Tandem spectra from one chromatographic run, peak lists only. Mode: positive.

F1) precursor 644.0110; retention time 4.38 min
121.097;0.07, 184.075;0.15, 201.158;0.05, 315.153;0.06, 319.216;0.05, 330.105;0.05, 365.131;0.08, 365.278;0.07, 554.136;0.11, 554.244;1.00, 555.168;0.07, 555.259;0.30, 556.216;0.05, 556.258;0.08, 572.203;0.05, 572.252;0.06, 644.016;0.20

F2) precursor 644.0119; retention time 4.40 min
110.070;0.05, 144.059;0.05, 149.022;0.12, 162.048;0.06, 181.014;0.05, 184.077;0.10, 265.199;0.05, 277.221;0.07, 293.041;0.05, 293.106;0.06, 295.103;0.05, 296.155;0.06, 297.224;0.07, 314.164;0.05, 315.235;0.05, 319.151;0.05, 320.221;0.05, 332.168;0.08, 337.256;0.07, 369.089;0.06, 371.144;0.05, 374.201;0.05, 413.308;0.05, 471.294;0.05, 519.249;0.05, 536.229;0.06, 554.123;0.06, 554.244;1.00, 555.213;0.15, 555.250;0.27, 556.219;0.09, 572.209;0.06, 572.263;0.13, 589.322;0.05, 644.013;0.10

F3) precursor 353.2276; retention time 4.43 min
109.098;0.02, 123.071;0.02, 133.105;0.02, 136.084;0.02, 140.144;0.02, 157.097;0.02, 195.097;0.02, 222.049;0.02, 226.148;0.02, 229.065;0.04, 230.969;0.02, 231.094;0.03, 232.058;0.02, 239.058;0.02, 244.081;0.02, 247.086;0.06, 252.089;0.02, 262.099;0.02, 269.112;0.02, 270.093;0.04, 272.981;0.02, 287.111;0.03, 289.120;0.03, 292.097;0.02, 333.181;0.02, 335.216;0.02, 351.179;0.04, 353.229;1.00

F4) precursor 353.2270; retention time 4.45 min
123.080;0.05, 149.001;0.04, 149.028;0.04, 150.137;0.04, 191.123;0.05, 191.143;0.05, 229.076;0.05, 235.109;0.04, 247.084;0.09, 247.932;0.06, 255.068;0.04, 272.225;0.04, 290.019;0.06, 335.213;0.06, 351.199;0.07, 353.225;1.00

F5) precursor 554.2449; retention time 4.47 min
104.109;0.06, 125.000;0.02, 147.120;0.02, 148.005;0.02, 155.114;0.01, 184.073;1.00, 185.075;0.10, 186.080;0.02, 258.110;0.02, 316.170;0.01, 316.191;0.01, 381.249;0.02, 395.250;0.02, 413.260;0.03, 448.151;0.01, 457.341;0.02, 475.337;0.02, 484.246;0.02, 484.279;0.02, 500.211;0.01, 502.262;0.04, 503.258;0.02, 518.228;0.02, 520.223;0.01, 534.311;0.01, 535.216;0.02, 536.231;0.08, 536.332;0.02, 537.209;0.03, 537.235;0.03, 538.254;0.01, 552.201;0.01, 552.250;0.02, 552.289;0.01, 552.326;0.03, 554.250;0.58

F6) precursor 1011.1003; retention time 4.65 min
397.260;0.02, 462.266;0.05, 463.269;0.01, 464.150;0.01, 464.281;0.82, 465.285;0.22, 466.283;0.08, 467.289;0.02, 480.278;0.04, 481.293;0.01, 482.170;0.01, 482.293;0.43, 483.294;0.14, 484.289;0.04, 498.290;0.06, 500.303;0.82, 501.193;0.01, 501.308;0.22, 502.305;0.06, 503.307;0.02, 504.279;0.08, 505.274;0.02, 516.297;0.03, 522.286;1.00, 523.288;0.28, 524.291;0.09, 525.288;0.02, 999.611;0.15, 1000.476;0.01, 1000.604;0.07, 1001.505;0.01, 1001.594;0.05, 1002.596;0.02

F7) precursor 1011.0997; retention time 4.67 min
397.266;0.02, 398.280;0.02, 462.268;0.06, 464.280;0.88, 465.286;0.29, 466.284;0.08, 467.288;0.01, 480.280;0.07, 481.283;0.01, 482.289;0.42, 483.293;0.14, 484.289;0.03, 498.248;0.01, 498.287;0.05, 500.302;0.77, 501.307;0.29, 502.305;0.08, 503.299;0.02, 504.214;0.01, 504.275;0.06, 505.275;0.03, 506.268;0.01, 510.326;0.01, 516.297;0.03, 522.285;1.00, 523.289;0.31, 524.284;0.10, 525.283;0.02, 999.480;0.02, 999.607;0.17, 1000.438;0.01, 1000.606;0.10, 1001.616;0.04, 1002.615;0.02, 1003.619;0.01

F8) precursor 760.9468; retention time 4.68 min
126.022;0.01, 148.008;0.01, 208.065;0.02, 215.181;0.01, 229.199;0.01, 328.154;0.01, 339.266;0.05, 340.272;0.02, 354.167;0.01, 397.271;0.08, 398.265;0.02, 462.265;0.01, 464.281;1.00, 465.284;0.29, 466.285;0.10, 467.284;0.02, 482.217;0.02, 482.292;0.15, 483.259;0.02, 483.295;0.05, 484.282;0.02, 486.265;0.09, 487.264;0.02, 500.305;0.13, 501.306;0.04, 502.302;0.02, 504.274;0.24, 505.279;0.07, 506.286;0.02, 522.169;0.04, 522.285;0.78, 523.288;0.25, 524.286;0.08, 525.289;0.01

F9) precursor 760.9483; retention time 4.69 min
126.024;0.01, 148.005;0.01, 208.069;0.01, 321.259;0.01, 328.152;0.01, 339.268;0.07, 340.275;0.01, 354.175;0.01, 356.188;0.01, 382.207;0.02, 397.189;0.01, 397.273;0.10, 398.267;0.03, 462.267;0.01, 463.266;0.01, 464.280;1.00, 465.287;0.33, 466.278;0.09, 467.285;0.03, 482.289;0.17, 483.299;0.05, 484.305;0.01, 486.262;0.09, 487.276;0.02, 500.300;0.11, 501.310;0.04, 504.274;0.27, 505.280;0.07, 506.275;0.02, 522.284;0.80, 523.288;0.27, 524.282;0.07, 525.288;0.02

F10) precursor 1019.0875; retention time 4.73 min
397.276;0.03, 462.267;0.12, 463.274;0.05, 464.280;0.62, 465.284;0.16, 466.283;0.05, 467.289;0.01, 480.273;0.09, 481.279;0.04, 482.291;0.29, 483.297;0.10, 484.291;0.03, 498.284;0.09, 499.290;0.04, 500.302;0.45, 501.307;0.16, 502.308;0.05, 503.305;0.01, 504.276;0.09, 505.275;0.02, 516.296;0.04, 517.301;0.03, 522.080;0.01, 522.286;1.00, 523.290;0.25, 524.281;0.05, 538.269;0.02, 544.265;0.03, 545.270;0.01, 965.529;0.01, 999.599;0.07, 1000.517;0.01, 1000.615;0.03, 1001.547;0.01, 1015.616;0.02, 1016.608;0.01

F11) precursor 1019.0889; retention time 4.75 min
397.276;0.03, 462.267;0.11, 463.266;0.03, 464.280;0.65, 465.204;0.02, 465.284;0.21, 466.284;0.06, 480.275;0.09, 481.280;0.03, 482.292;0.25, 483.298;0.10, 484.287;0.02, 486.260;0.02, 498.287;0.08, 499.292;0.05, 500.302;0.48, 501.303;0.14, 502.308;0.06, 504.273;0.09, 505.281;0.02, 516.298;0.05, 517.304;0.02, 522.284;1.00, 523.291;0.28, 524.280;0.05, 525.286;0.02, 538.279;0.03, 544.263;0.07, 545.274;0.02, 965.500;0.02, 999.567;0.03, 999.621;0.04, 1000.614;0.03, 1001.537;0.02, 1015.605;0.02, 1017.581;0.02

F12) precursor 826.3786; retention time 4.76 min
126.023;0.05, 201.164;0.02, 203.140;0.02, 208.060;0.04, 215.151;0.02, 215.178;0.06, 225.161;0.01, 227.179;0.01, 229.197;0.01, 243.180;0.02, 243.203;0.01, 245.195;0.01, 248.086;0.01, 262.116;0.02, 302.136;0.02, 321.255;0.05, 327.086;0.02, 328.162;0.01, 339.171;0.01, 339.267;0.17, 340.265;0.04, 342.169;0.03, 354.175;0.05, 356.185;0.02, 368.186;0.02, 370.188;0.01, 382.210;0.03, 383.194;0.01, 464.089;0.01, 464.125;0.02, 464.283;1.00, 465.193;0.02, 465.283;0.24, 466.282;0.09, 482.290;0.05, 500.302;0.02

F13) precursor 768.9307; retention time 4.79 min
126.025;0.03, 208.067;0.03, 243.165;0.01, 328.158;0.03, 339.270;0.07, 340.276;0.02, 342.174;0.02, 397.264;0.04, 462.257;0.02, 464.196;0.06, 464.281;1.00, 465.178;0.02, 465.282;0.21, 466.283;0.09, 467.286;0.02, 482.290;0.12, 483.294;0.03, 484.297;0.02, 486.201;0.02, 486.252;0.03, 500.253;0.02, 500.304;0.09, 501.298;0.02, 502.219;0.02, 503.229;0.02, 504.180;0.01, 504.275;0.08, 505.285;0.03, 520.274;0.02, 522.283;0.24, 523.288;0.07, 524.280;0.02, 538.274;0.06, 539.276;0.02, 544.268;0.13, 545.274;0.03

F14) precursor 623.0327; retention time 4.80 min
125.992;0.04, 269.937;0.05, 287.946;0.05, 289.943;0.08, 290.928;0.05, 291.937;0.05, 311.941;0.04, 329.960;0.05, 331.953;0.14, 333.949;0.04, 351.959;0.10, 352.947;0.03, 353.953;0.06, 373.962;0.05, 391.973;0.04, 393.970;0.25, 395.962;0.06, 411.984;0.04, 413.977;0.17, 415.972;0.16, 416.960;0.04, 455.988;0.21, 457.983;0.08, 475.994;0.25, 477.990;0.41, 478.978;0.04, 540.005;1.00, 541.008;0.12, 558.015;0.31, 559.020;0.04, 623.032;0.93

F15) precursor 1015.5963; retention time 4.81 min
215.182;0.03, 337.253;0.06, 338.250;0.03, 339.265;0.05, 340.265;0.02, 354.159;0.02, 397.273;0.04, 462.200;0.05, 462.266;0.36, 463.267;0.11, 464.190;0.07, 464.282;1.00, 465.163;0.02, 465.283;0.31, 466.280;0.13, 480.278;0.20, 481.290;0.05, 482.292;0.31, 483.296;0.09, 486.264;0.03, 498.288;0.11, 499.292;0.03, 500.305;0.29, 501.305;0.12, 502.307;0.03, 504.216;0.02, 504.275;0.13, 505.277;0.03, 506.292;0.02, 516.299;0.05, 522.284;0.41, 523.294;0.16, 524.289;0.06, 538.266;0.02, 965.513;0.03, 966.514;0.02

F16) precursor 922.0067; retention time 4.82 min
184.081;0.03, 278.125;0.03, 301.148;0.12, 337.250;0.03, 341.931;0.03, 421.253;0.03, 464.294;0.12, 504.264;0.04, 522.267;0.03, 538.256;0.03, 556.271;0.03, 790.019;0.03, 922.015;1.00

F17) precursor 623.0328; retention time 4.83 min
269.936;0.06, 274.932;0.03, 287.948;0.04, 289.940;0.07, 290.928;0.03, 291.939;0.03, 327.080;0.05, 329.959;0.04, 331.953;0.11, 349.960;0.03, 351.960;0.10, 353.956;0.04, 373.970;0.03, 393.971;0.22, 395.968;0.04, 413.975;0.14, 415.972;0.11, 416.959;0.03, 455.986;0.17, 457.988;0.05, 475.994;0.23, 477.988;0.43, 478.991;0.05, 540.006;1.00, 541.008;0.11, 558.015;0.31, 559.020;0.04, 602.029;0.03, 623.032;0.89

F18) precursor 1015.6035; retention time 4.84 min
184.075;0.06, 208.065;0.03, 319.243;0.03, 337.253;0.07, 339.272;0.07, 354.180;0.02, 462.128;0.03, 462.269;0.55, 463.272;0.17, 464.101;0.03, 464.177;0.04, 464.282;1.00, 465.202;0.02, 465.281;0.34, 466.289;0.08, 480.280;0.19, 481.284;0.06, 482.290;0.22, 483.269;0.05, 483.301;0.08, 484.289;0.03, 486.253;0.04, 498.289;0.11, 499.297;0.05, 500.303;0.28, 501.306;0.08, 502.301;0.03, 504.271;0.05, 512.339;0.02, 516.303;0.06, 522.170;0.03, 522.283;0.26, 523.278;0.06, 524.276;0.04, 538.281;0.03, 544.259;0.03

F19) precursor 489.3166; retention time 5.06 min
145.101;0.03, 153.070;0.02, 155.084;0.02, 175.143;0.06, 184.051;0.03, 184.069;0.03, 199.154;0.03, 229.203;0.02, 267.205;0.03, 271.097;0.03, 272.072;0.03, 283.207;0.03, 316.182;0.03, 327.057;0.03, 345.176;0.03, 370.188;0.02, 370.319;0.03, 427.305;0.03, 475.273;0.04, 487.322;0.04, 489.315;1.00

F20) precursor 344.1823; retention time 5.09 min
101.024;0.01, 105.031;0.01, 111.089;0.01, 121.064;0.02, 152.062;0.07, 153.072;0.06, 154.073;0.02, 169.051;0.01, 171.080;0.02, 174.140;0.01, 191.138;0.02, 214.064;0.01, 215.024;0.02, 228.093;0.04, 229.095;0.03, 232.947;0.01, 233.036;0.13, 234.048;0.01, 235.047;0.01, 251.047;0.14, 253.141;0.01, 277.199;0.01, 281.223;0.01, 307.239;0.01, 309.035;0.01, 309.063;0.01, 325.243;0.01, 326.996;0.03, 327.077;0.46, 328.083;0.07, 344.181;1.00

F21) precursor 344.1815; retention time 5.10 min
95.052;0.01, 101.061;0.01, 130.998;0.01, 135.080;0.01, 135.119;0.01, 149.136;0.01, 152.064;0.04, 153.048;0.01, 153.070;0.07, 154.080;0.01, 165.136;0.01, 169.067;0.01, 171.083;0.02, 174.136;0.01, 179.108;0.01, 215.030;0.02, 225.161;0.01, 228.102;0.02, 229.100;0.03, 233.032;0.07, 234.052;0.01, 251.045;0.04, 252.008;0.01, 300.247;0.01, 308.998;0.01, 318.132;0.01, 327.000;0.01, 327.075;0.28, 328.021;0.01, 328.082;0.08, 328.870;0.01, 329.069;0.02, 344.182;1.00

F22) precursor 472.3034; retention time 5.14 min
121.066;0.04, 134.824;0.01, 135.081;0.03, 157.105;0.02, 184.056;0.01, 184.076;0.06, 191.145;0.04, 192.137;0.01, 199.096;0.01, 208.166;0.01, 209.173;0.02, 229.153;0.01, 238.247;0.02, 241.187;0.02, 276.196;0.03, 294.177;0.02, 294.207;0.08, 321.260;0.02, 339.275;0.01, 344.925;0.01, 352.260;0.01, 393.136;0.01, 393.281;0.01, 397.268;0.10, 398.281;0.02, 411.239;0.02, 414.298;0.02, 415.287;0.01, 417.005;0.01, 438.296;0.02, 453.276;0.02, 454.291;0.09, 455.296;0.04, 469.294;0.02, 470.323;0.02, 472.304;1.00

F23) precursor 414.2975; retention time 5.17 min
95.086;0.01, 105.065;0.02, 119.050;0.01, 121.099;0.02, 138.078;0.01, 145.102;0.03, 147.119;0.02, 148.115;0.02, 149.130;0.02, 159.112;0.02, 159.152;0.01, 160.130;0.02, 161.095;0.01, 161.135;0.01, 173.130;0.03, 184.076;0.02, 189.165;0.03, 199.145;0.02, 213.162;0.02, 214.117;0.02, 215.185;0.01, 227.177;0.02, 239.190;0.01, 253.193;0.02, 255.213;0.03, 293.173;0.01, 305.209;0.01, 315.202;0.01, 321.266;0.02, 325.003;0.01, 327.087;0.03, 349.176;0.01, 411.250;0.03, 411.322;0.01, 412.251;0.06, 414.298;1.00

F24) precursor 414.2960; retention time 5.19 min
101.048;0.06, 107.087;0.06, 119.083;0.13, 135.087;0.04, 138.061;0.05, 145.103;0.13, 147.075;0.04, 147.119;0.10, 159.118;0.06, 169.102;0.05, 173.945;0.04, 184.072;0.09, 185.134;0.08, 189.056;0.05, 190.957;0.04, 201.171;0.06, 203.145;0.05, 203.183;0.06, 207.056;0.04, 213.159;0.05, 217.153;0.04, 227.151;0.04, 227.181;0.04, 254.205;0.06, 265.200;0.06, 266.186;0.04, 273.213;0.06, 304.179;0.04, 327.084;0.08, 381.260;0.04, 412.319;0.04, 414.296;1.00

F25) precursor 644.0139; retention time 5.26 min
119.086;0.10, 135.006;0.06, 135.060;0.06, 178.977;0.05, 184.072;0.21, 216.042;0.06, 217.134;0.05, 237.108;0.06, 258.260;0.06, 266.145;0.06, 270.136;0.06, 282.271;0.09, 316.187;1.00, 317.193;0.20, 318.116;0.06, 319.183;0.06, 329.156;0.06, 335.195;0.07, 338.194;0.06, 345.192;0.06, 365.205;0.10, 367.213;0.13, 367.251;0.18, 368.251;0.10, 369.196;0.06, 397.302;0.06, 397.954;0.06, 411.329;0.10, 414.324;0.08, 429.344;0.06, 465.311;0.05, 471.321;0.08, 546.345;0.05, 554.102;0.05, 554.242;0.19, 602.029;0.05

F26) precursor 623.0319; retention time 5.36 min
125.990;0.04, 204.972;0.05, 245.937;0.04, 269.935;0.04, 274.932;0.04, 287.950;0.05, 289.946;0.12, 290.927;0.04, 291.937;0.05, 301.145;0.04, 309.952;0.04, 327.078;0.11, 329.953;0.04, 331.955;0.12, 333.945;0.05, 351.956;0.09, 353.961;0.04, 371.959;0.03, 393.968;0.30, 395.963;0.05, 413.980;0.15, 415.971;0.16, 455.987;0.20, 456.995;0.04, 457.980;0.09, 475.993;0.24, 476.998;0.03, 477.989;0.45, 478.990;0.06, 494.002;0.04, 540.007;1.00, 541.015;0.13, 558.018;0.36, 559.020;0.06, 623.030;0.91

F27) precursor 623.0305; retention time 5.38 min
248.976;0.04, 282.277;0.04, 287.947;0.05, 289.942;0.09, 290.932;0.04, 301.139;0.04, 327.079;0.11, 331.953;0.10, 333.951;0.03, 349.968;0.04, 351.956;0.08, 353.951;0.06, 391.974;0.06, 393.972;0.26, 395.966;0.05, 413.975;0.16, 415.920;0.03, 415.975;0.17, 455.985;0.22, 457.983;0.08, 475.994;0.22, 477.985;0.41, 478.988;0.05, 540.005;0.93, 541.003;0.13, 558.015;0.35, 559.017;0.04, 602.022;0.04, 623.032;1.00

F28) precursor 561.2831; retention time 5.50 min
104.110;0.05, 108.095;0.03, 142.937;0.69, 160.949;0.04, 173.127;0.03, 177.007;0.02, 184.071;0.34, 185.074;0.03, 203.186;0.03, 227.157;0.02, 264.051;0.02, 344.300;0.02, 366.323;0.03, 367.331;0.02, 377.264;0.02, 441.331;0.11, 442.342;0.05, 445.237;0.02, 459.369;0.03, 461.241;0.03, 463.277;0.03, 485.239;0.02, 501.255;0.04, 559.284;0.03, 561.280;1.00

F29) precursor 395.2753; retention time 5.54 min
111.064;0.05, 123.106;0.05, 140.145;0.05, 143.078;0.10, 147.114;0.06, 149.095;0.10, 161.132;0.11, 178.078;0.05, 184.073;0.22, 192.179;0.05, 229.078;0.05, 231.082;0.08, 235.097;0.06, 240.096;0.06, 243.214;0.06, 247.084;0.07, 273.094;0.06, 287.115;0.08, 319.292;0.07, 347.258;0.06, 351.184;0.06, 353.222;0.05, 369.189;0.05, 379.239;0.08, 379.332;0.06, 393.145;0.05, 393.282;0.07, 395.277;1.00

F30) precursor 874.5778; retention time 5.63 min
104.108;0.30, 105.111;0.02, 146.981;0.03, 184.074;0.06, 311.256;0.02, 365.314;0.01, 457.231;0.82, 458.148;0.02, 458.231;0.17, 459.232;0.04, 482.318;0.08, 483.327;0.02, 504.305;0.02, 516.304;1.00, 517.191;0.01, 517.311;0.31, 518.256;0.01, 518.310;0.05

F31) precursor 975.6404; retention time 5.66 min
104.108;0.64, 146.984;0.03, 184.026;0.05, 184.072;0.93, 185.073;0.06, 258.114;0.05, 299.255;0.03, 313.267;0.03, 337.270;0.04, 362.266;0.03, 371.247;0.03, 381.255;0.04, 445.165;0.04, 457.163;0.03, 457.232;0.09, 476.316;0.05, 482.195;0.03, 482.245;0.07, 482.318;0.94, 483.213;0.06, 483.260;0.10, 483.327;0.29, 484.255;0.03, 494.226;0.03, 494.321;1.00, 495.327;0.19, 496.335;0.07, 504.303;0.17, 508.347;0.03, 516.250;0.05, 516.299;0.13, 542.276;0.08, 542.319;0.14, 543.245;0.03, 543.315;0.03, 619.389;0.03

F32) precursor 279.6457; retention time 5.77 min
104.108;0.35, 105.070;0.05, 105.109;0.04, 109.100;0.04, 112.991;0.09, 125.001;0.07, 131.001;0.14, 136.927;0.07, 149.023;0.69, 150.036;0.08, 163.014;0.05, 167.023;0.16, 172.953;0.04, 180.955;0.04, 181.030;0.08, 184.015;0.03, 184.074;1.00, 185.071;0.09, 190.960;0.14, 192.957;0.04, 198.968;0.12, 210.969;0.05, 216.979;0.32, 224.106;0.07, 228.977;0.32, 234.990;0.04, 240.030;0.04, 240.099;0.13, 243.999;0.03, 244.024;0.07, 246.988;0.08, 254.998;0.04, 258.042;0.05, 273.005;0.08, 276.051;0.04, 277.213;0.04

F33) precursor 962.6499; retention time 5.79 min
104.107;0.30, 105.111;0.03, 146.979;0.03, 184.073;0.12, 313.277;0.01, 459.250;0.04, 460.258;0.01, 468.326;0.01, 483.105;0.01, 483.243;0.48, 484.189;0.02, 484.250;0.12, 485.245;0.02, 496.341;0.02, 508.332;0.02, 518.322;0.06, 519.318;0.01, 520.327;0.01, 530.301;0.01, 542.168;0.01, 542.320;1.00, 543.324;0.27, 544.283;0.03, 544.334;0.12, 545.317;0.01, 545.342;0.02

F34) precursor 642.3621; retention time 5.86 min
97.103;0.01, 106.062;0.03, 122.061;0.09, 134.061;0.05, 140.070;0.12, 152.072;0.13, 153.074;0.02, 170.082;0.08, 184.074;0.02, 188.091;0.47, 189.095;0.03, 206.100;0.12, 207.105;0.02, 220.037;0.12, 265.250;0.02, 276.059;0.03, 294.073;0.08, 316.165;0.01, 337.280;0.01, 339.288;1.00, 340.289;0.24, 341.301;0.02, 462.293;0.02, 540.300;0.13, 541.239;0.01, 541.306;0.03, 558.205;0.01, 558.317;0.16, 559.313;0.05, 560.332;0.02, 570.309;0.01, 588.314;0.03, 589.325;0.01, 606.307;0.02, 606.352;0.03, 624.347;0.02

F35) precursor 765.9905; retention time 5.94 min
104.107;0.50, 105.110;0.02, 106.109;0.01, 146.988;0.02, 184.071;0.19, 185.063;0.02, 313.271;0.02, 459.117;0.02, 459.246;0.47, 460.198;0.03, 460.251;0.10, 461.232;0.01, 461.262;0.01, 478.332;0.04, 479.342;0.02, 485.247;0.01, 485.283;0.01, 486.270;0.01, 496.215;0.01, 496.340;0.16, 497.342;0.03, 512.332;0.01, 515.285;0.01, 515.316;0.01, 518.170;0.02, 518.322;1.00, 519.243;0.02, 519.325;0.36, 520.324;0.06, 521.326;0.02, 522.291;0.01, 522.355;0.02, 534.280;0.01, 542.317;0.01, 544.337;0.03, 632.240;0.01

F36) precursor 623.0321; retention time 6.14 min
125.987;0.06, 184.073;0.37, 185.073;0.03, 245.936;0.04, 267.935;0.03, 269.937;0.04, 274.932;0.05, 287.946;0.05, 289.943;0.06, 291.938;0.05, 292.922;0.04, 309.953;0.05, 311.945;0.04, 329.961;0.08, 331.955;0.12, 349.961;0.04, 351.949;0.07, 352.939;0.04, 353.949;0.04, 393.967;0.27, 394.965;0.03, 395.967;0.05, 411.981;0.05, 413.978;0.14, 415.971;0.21, 416.948;0.05, 455.986;0.18, 457.988;0.06, 475.994;0.22, 477.989;0.42, 478.971;0.04, 540.008;1.00, 540.957;0.04, 541.009;0.13, 558.018;0.30, 623.031;0.88

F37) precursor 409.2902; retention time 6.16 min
139.025;0.04, 147.074;0.03, 184.042;0.04, 184.075;0.53, 241.189;0.03, 246.923;0.03, 293.235;0.03, 294.016;0.03, 308.189;0.03, 314.276;0.03, 327.086;0.03, 343.212;0.03, 363.138;0.03, 367.252;0.08, 407.224;0.04, 409.290;1.00

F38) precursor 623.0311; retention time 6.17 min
184.074;0.21, 204.977;0.03, 245.937;0.09, 248.986;0.04, 269.923;0.04, 274.933;0.04, 287.947;0.05, 289.937;0.07, 290.933;0.05, 291.942;0.05, 301.141;0.04, 309.945;0.04, 311.948;0.04, 329.958;0.04, 331.954;0.16, 333.949;0.04, 351.954;0.09, 352.948;0.05, 353.960;0.04, 354.941;0.04, 373.956;0.05, 391.965;0.05, 393.967;0.20, 395.965;0.08, 413.978;0.16, 415.973;0.10, 455.989;0.20, 457.992;0.04, 475.994;0.23, 477.988;0.48, 478.990;0.04, 540.006;1.00, 541.012;0.11, 558.015;0.32, 559.007;0.07, 623.030;0.87

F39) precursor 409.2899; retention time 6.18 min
120.089;0.04, 151.017;0.05, 155.005;0.05, 166.063;0.08, 184.073;0.63, 230.057;0.04, 244.157;0.04, 250.151;0.05, 279.130;0.04, 292.163;0.04, 296.157;0.05, 302.207;0.05, 307.214;0.04, 339.187;0.05, 342.914;0.04, 367.252;0.11, 368.244;0.08, 370.199;0.04, 379.277;0.05, 409.289;1.00

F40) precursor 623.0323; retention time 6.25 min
125.990;0.04, 184.074;0.68, 247.934;0.05, 267.938;0.04, 274.929;0.05, 287.944;0.06, 289.944;0.11, 290.180;0.04, 291.939;0.05, 301.136;0.04, 311.948;0.05, 329.954;0.04, 331.950;0.13, 332.940;0.04, 333.943;0.05, 351.957;0.12, 353.952;0.06, 373.968;0.04, 393.968;0.24, 395.968;0.04, 411.981;0.04, 413.973;0.14, 415.971;0.14, 416.961;0.04, 455.979;0.17, 457.982;0.07, 475.990;0.21, 477.989;0.43, 478.993;0.05, 495.987;0.04, 539.895;0.06, 540.006;1.00, 541.010;0.18, 558.017;0.39, 559.017;0.05, 623.033;1.00

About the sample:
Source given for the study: animalia
Acquired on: maXis
Preparation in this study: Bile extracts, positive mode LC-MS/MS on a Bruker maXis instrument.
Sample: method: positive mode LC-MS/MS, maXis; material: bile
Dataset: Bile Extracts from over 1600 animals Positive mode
